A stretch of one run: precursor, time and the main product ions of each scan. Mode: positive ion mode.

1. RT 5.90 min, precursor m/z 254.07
vs [above 60% of base peak] at m/z 101.9779	236.0229.
s [25-60%] at m/z 179.9354	235.0562.
m [5-25%] at m/z 83.9820	130.0436	152.0078	162.0980	170.1896	194.0645	197.0372	207.2092	208.0817	208.9898	210.2349	218.1314	237.0006.
w [below 5%] at m/z 148.0603	153.1976	179.0440	212.0377	222.1512.

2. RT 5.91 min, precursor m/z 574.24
vs [above 60% of base peak] at m/z 494.2203.
m [5-25%] at m/z 530.2177	542.9507	556.1346	557.0342.
w [below 5%] at m/z 439.2876	537.4727	538.8801	555.1907	564.7372.

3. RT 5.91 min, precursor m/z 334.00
vs [above 60% of base peak] at m/z 316.0795.
s [25-60%] at m/z 290.0265	315.1185.
m [5-25%] at m/z 271.2225	272.1556	273.0888	274.1565	287.0655	288.0610	288.9198	302.0592	316.9749.
w [below 5%] at m/z 234.0888	243.9979	254.1652	260.1582	291.0068	297.1310	298.0466	303.1566	304.0361	305.9944.

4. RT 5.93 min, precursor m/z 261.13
vs [above 60% of base peak] at m/z 219.0455	243.0776.
m [5-25%] at m/z 200.0478	201.1219	215.0411	217.1039	225.0945	228.8789	233.1127	242.2767	244.0728.
w [below 5%] at m/z 147.1717	162.0288	182.9561	189.0727	190.0652	198.0430	199.0295	202.1565	203.0856	216.2592	252.2789.

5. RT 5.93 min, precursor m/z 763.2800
vs [above 60% of base peak] at m/z 745.0953.
s [25-60%] at m/z 691.3086	695.6104	727.0250.
m [5-25%] at m/z 369.3639	407.0614	441.1057	469.1479	494.9154	538.2629	597.9078	617.1710	628.9894	630.9438	643.3967	664.5106	675.0958	701.1774	701.7208	719.2656	736.7593	745.8452.

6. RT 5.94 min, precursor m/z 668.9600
vs [above 60% of base peak] at m/z 650.0121	651.1954.
s [25-60%] at m/z 633.0573.
m [5-25%] at m/z 263.2523	283.9800	398.1837	431.3970	540.4227	563.3265	569.9804	595.3062	597.3934	601.1160	607.1073	616.2021	622.3298	624.0694	625.2816	628.3647	632.2015	651.7530	659.1638.

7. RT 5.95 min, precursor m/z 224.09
vs [above 60% of base peak] at m/z 147.9469	149.9168	206.0195.
s [25-60%] at m/z 87.9099	149.0187.
m [5-25%] at m/z 75.9679	88.9086	130.0135	132.0068	164.1288	178.0118	181.0677	181.9153	204.9941	207.0576.
w [below 5%] at m/z 116.1308	130.9403	163.0818	165.0815	179.1654	180.0359	196.1103.

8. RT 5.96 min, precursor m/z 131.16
vs [above 60% of base peak] at m/z 73.9881	74.9427.
m [5-25%] at m/z 56.9152	57.9033	89.9382	113.9325.

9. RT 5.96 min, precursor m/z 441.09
vs [above 60% of base peak] at m/z 423.0561.
s [25-60%] at m/z 422.0889.
m [5-25%] at m/z 394.1998	395.1091	396.0587	404.1505	405.0926	424.0168.
w [below 5%] at m/z 337.1685	369.2732	375.9571	377.0437	378.1036	379.0022	380.1387	397.2693	406.0388	410.9449	412.2691	413.1915	419.1440	432.2001.

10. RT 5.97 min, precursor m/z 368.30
vs [above 60% of base peak] at m/z 130.0782	350.1375.
s [25-60%] at m/z 351.1236.
m [5-25%] at m/z 322.1331	324.1411.
w [below 5%] at m/z 286.2781	304.0825	306.1690	308.1617	309.1471	323.1690	325.1598	332.1104	333.0218	359.0529.

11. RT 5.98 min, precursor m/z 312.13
vs [above 60% of base peak] at m/z 294.0360.
m [5-25%] at m/z 179.9925	250.0161	252.1360	266.1734	267.0828	268.0583	276.1967	295.1272.
w [below 5%] at m/z 208.9421	210.1374	212.1173	222.1766	238.1637	252.9970	258.3171	270.1986	280.0635	283.3352	284.1149	289.8631	303.2357.

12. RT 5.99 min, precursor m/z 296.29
vs [above 60% of base peak] at m/z 130.0880	131.0509	278.0568.
m [5-25%] at m/z 164.0890	236.1598	250.0561	251.1019	252.0035	260.0486	268.1692	279.0745.
w [below 5%] at m/z 152.8933	222.0949	232.0605	234.0859	253.0559	264.1020.

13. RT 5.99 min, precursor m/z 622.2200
vs [above 60% of base peak] at m/z 603.9756.
m [5-25%] at m/z 276.0070	326.1294	397.8695	486.4515	492.8917	504.9475	533.3622	563.7907	577.2183	577.8403	578.3847	579.3121	586.2858	596.6089	599.0155	604.7180	605.2683.
w [below 5%] at m/z 488.1838	516.2635	522.8071	614.4029.

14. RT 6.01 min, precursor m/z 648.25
vs [above 60% of base peak] at m/z 630.1110.
s [25-60%] at m/z 611.9921	638.8088.
m [5-25%] at m/z 295.3164	324.0928	328.2361	408.2411	493.0033	529.2057	538.2823	556.2974	566.1038	568.0945	587.1464	594.0479	595.2725	604.0322	605.2667	613.0101	616.1875	618.2608	631.0728.

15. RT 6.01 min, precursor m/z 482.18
vs [above 60% of base peak] at m/z 464.0904.
s [25-60%] at m/z 463.2318	465.0373.
m [5-25%] at m/z 402.1199	420.1141	436.0738	437.1216	438.0625	445.9558	447.1722	454.2237.
w [below 5%] at m/z 354.1813	378.3056	392.2175	393.0669	409.1300	418.0184	421.0964	427.1087	428.1016	439.0804	446.4626.

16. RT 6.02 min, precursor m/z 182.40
vs [above 60% of base peak] at m/z 163.9835.
m [5-25%] at m/z 122.0322	136.1007	137.9906	138.9229	139.9611	150.0329	154.1423	164.9191.
w [below 5%] at m/z 97.9765	111.9811	125.9449	137.0390	150.8925	173.2033.

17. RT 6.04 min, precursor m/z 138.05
vs [above 60% of base peak] at m/z 110.1197.
s [25-60%] at m/z 119.9679.
m [5-25%] at m/z 69.0515	81.1093	93.8873	95.8945	97.0331	111.0059	121.1131.
w [below 5%] at m/z 98.0833.

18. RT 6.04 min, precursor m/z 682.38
vs [above 60% of base peak] at m/z 664.2092	665.2415.
s [25-60%] at m/z 449.9327	532.1024	554.5298	646.1695.
m [5-25%] at m/z 258.8989	266.1641	321.3479	368.8923	416.1399	431.7803	454.6693	463.8957	480.1637	495.5109	601.4969	637.0577	639.2946	646.7584	655.3245	666.3099.

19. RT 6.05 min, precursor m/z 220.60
vs [above 60% of base peak] at m/z 203.0476.
s [25-60%] at m/z 177.9078	201.9552.
m [5-25%] at m/z 116.1049	161.1223	174.0387	174.9746	177.0452	178.9794	190.0857	191.1292	192.0302	193.0387	205.1383.
w [below 5%] at m/z 93.9594	147.1302	159.9788	162.1591	164.0418	175.9681	185.1773	203.9931.

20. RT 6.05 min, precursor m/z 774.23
vs [above 60% of base peak] at m/z 756.2250.
s [25-60%] at m/z 515.1175	599.2894	693.3021	712.0602	730.1260	738.4933	755.6287.
m [5-25%] at m/z 300.2848	340.2488	341.9520	361.3789	370.2834	394.0250	416.0403	436.1151	638.9759	681.2830	702.1092	702.9621	736.5417	737.7230.

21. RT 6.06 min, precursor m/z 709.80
vs [above 60% of base peak] at m/z 691.1329	692.1422.
s [25-60%] at m/z 621.1270	700.5245.
m [5-25%] at m/z 372.9316	395.4745	419.3500	477.4492	493.9933	495.0534	622.1212	634.1565	635.1506	647.2031	650.9224	660.8510	664.4962	665.1441	674.0046	675.1229	682.3903	687.8484.

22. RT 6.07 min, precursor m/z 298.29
vs [above 60% of base peak] at m/z 253.0072	280.1087.
s [25-60%] at m/z 130.0497	131.0377	281.0616.
m [5-25%] at m/z 135.9563	224.0499	236.1578	238.1664	252.2032	254.1040	255.1375	256.1547	262.1959	266.1012	270.1590.
w [below 5%] at m/z 161.1064	174.9994	189.1051	226.2196	263.1121	281.7909.

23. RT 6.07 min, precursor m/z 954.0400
vs [above 60% of base peak] at m/z 463.0747	586.6173	734.2285	916.9566	935.0640	936.2437.
s [25-60%] at m/z 455.2043	860.3085	878.1505	892.1426	907.5665.
m [5-25%] at m/z 492.7941	527.0544	554.2853	791.3659	807.1667	853.3371	913.4167.

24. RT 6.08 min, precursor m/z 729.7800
vs [above 60% of base peak] at m/z 711.0731	711.7769.
s [25-60%] at m/z 565.0911	638.1353	684.0423	685.5690	686.2132	693.6311	713.2523.
m [5-25%] at m/z 295.2612	428.8863	487.7740	509.4088	532.3174	580.0909	623.1611	642.1511	664.3002	669.8854	676.8387	700.2527	712.3683.

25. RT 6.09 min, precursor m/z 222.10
vs [above 60% of base peak] at m/z 147.9883.
s [25-60%] at m/z 204.0945.
m [5-25%] at m/z 87.9110	129.9320	162.0028	180.0189.
w [below 5%] at m/z 69.9324	101.9143	115.9689	146.8805	158.0469	178.0224	203.0686.

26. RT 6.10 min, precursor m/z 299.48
vs [above 60% of base peak] at m/z 281.0580	282.0452.
s [25-60%] at m/z 253.0107	254.0526.
m [5-25%] at m/z 129.9850	186.1283	236.0275	237.0653	240.1890	255.1606	257.0591	263.1995	263.9658	267.2133	268.0427	271.1325	289.9118.
w [below 5%] at m/z 200.0805	203.0229	239.2153	240.9695	256.1883.

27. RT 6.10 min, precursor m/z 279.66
vs [above 60% of base peak] at m/z 261.0692	262.0004.
m [5-25%] at m/z 215.1248	233.0714	234.0906	235.0412	236.0376	247.9600	249.0027	251.0683.
w [below 5%] at m/z 159.1023	166.0738	204.9176	206.1027	218.1086	218.9834	220.9583	237.1709	242.9617	247.1077	263.1055	270.8448.

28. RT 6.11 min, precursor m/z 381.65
vs [above 60% of base peak] at m/z 363.0372	364.1078.
m [5-25%] at m/z 319.1264	320.0653	321.1502	335.1114	336.0103	337.1440	345.1597	346.0150	365.0275.
w [below 5%] at m/z 275.0953	293.1053	298.9272	308.0742	309.2135	316.9008	318.1248	322.1848	323.2795	350.3294	372.7775.

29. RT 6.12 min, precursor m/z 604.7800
vs [above 60% of base peak] at m/z 586.3372	587.0889.
s [25-60%] at m/z 585.7731.
m [5-25%] at m/z 330.7627	364.2235	444.3062	468.0714	470.0299	515.5497	517.1949	525.0746	532.5706	543.3732	551.9890	558.1815	559.1251	559.8890	560.5432	561.2349	568.0792	569.3906	596.2105.

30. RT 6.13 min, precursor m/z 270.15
vs [above 60% of base peak] at m/z 252.0684	253.1085.
m [5-25%] at m/z 168.0088	210.1133	224.1945	226.1055	234.0789	240.1973	241.9716	270.1481.
w [below 5%] at m/z 126.1048	153.0609	196.1293	208.2017	211.1288	225.1400	227.2477	234.8359	238.1729	239.1811	242.7481	254.2935.

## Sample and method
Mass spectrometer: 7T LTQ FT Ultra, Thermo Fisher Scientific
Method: reverse phase LC, positive ESI, FT-ICR
Run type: pooled QC
Project: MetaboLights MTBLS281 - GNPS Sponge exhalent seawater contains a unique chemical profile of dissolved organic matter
